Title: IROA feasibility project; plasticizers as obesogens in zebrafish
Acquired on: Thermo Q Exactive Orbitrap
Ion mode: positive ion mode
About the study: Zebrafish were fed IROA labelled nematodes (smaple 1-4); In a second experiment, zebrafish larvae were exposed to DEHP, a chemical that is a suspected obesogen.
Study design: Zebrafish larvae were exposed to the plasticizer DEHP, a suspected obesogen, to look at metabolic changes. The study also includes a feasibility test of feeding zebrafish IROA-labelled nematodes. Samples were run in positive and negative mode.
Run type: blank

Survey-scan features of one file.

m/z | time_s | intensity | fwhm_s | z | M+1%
140.057 | 3 | 3.7e5 | 1 | - | -
144.982 | 4 | 5.6e6 | 1 | - | -
146.980 | 4 | 2.5e6 | 1 | - | -
103.955 | 4 | 4.3e5 | 1 | - | -
155.974 | 4 | 3.0e5 | 1 | - | -
136.062 | 4 | 1.7e5 | 1 | - | -
88.050 | 4 | 1.6e5 | 1 | - | -
85.051 | 4 | 1.5e5 | 1 | - | -
139.123 | 4 | 1.4e5 | 1 | - | -
434.229 | 4 | 1.1e7 | 1 | 1 | 30
287.888 | 4 | 2.7e6 | 1 | - | -
74.096 | 4 | 1.8e6 | 2 | - | -
200.995 | 4 | 1.4e6 | 1 | - | -
138.995 | 4 | 1.1e6 | 1 | - | -
247.166 | 4 | 7.8e5 | 1 | - | -
286.891 | 4 | 6.8e5 | 1 | - | -
758.567 | 4 | 6.2e5 | 1 | 1 | 36
784.582 | 4 | 4.1e5 | 1 | 1 | 59
338.341 | 4 | 3.0e5 | 1 | - | -
78.500 | 4 | 1.9e5 | 1 | - | -
420.256 | 4 | 1.9e5 | 1 | - | -
121.966 | 4 | 1.9e5 | 1 | - | -
369.350 | 4 | 2.7e6 | 1 | 1 | 29
101.071 | 4 | 1.9e6 | 1 | - | -
124.087 | 4 | 1.0e6 | 1 | - | -
166.097 | 4 | 4.6e5 | 1 | - | -
242.283 | 4 | 4.1e5 | 1 | - | -
143.081 | 4 | 1.9e5 | 1 | - | -
110.020 | 4 | 2.3e8 | 1 | - | -
98.512 | 4 | 2.0e8 | 1 | - | -
89.507 | 4 | 6.6e7 | 1 | - | -
111.020 | 4 | 3.7e7 | 1 | - | -
109.522 | 4 | 2.2e7 | 1 | - | -
110.521 | 4 | 2.1e7 | 1 | 1 | 12
112.018 | 4 | 1.5e7 | 1 | - | -
109.023 | 4 | 1.4e7 | 1 | - | -
99.013 | 4 | 1.3e7 | 1 | 1 | 6
90.507 | 4 | 4.2e6 | 1 | - | -
88.509 | 4 | 3.9e6 | 1 | - | -
90.009 | 4 | 3.4e6 | 1 | - | -
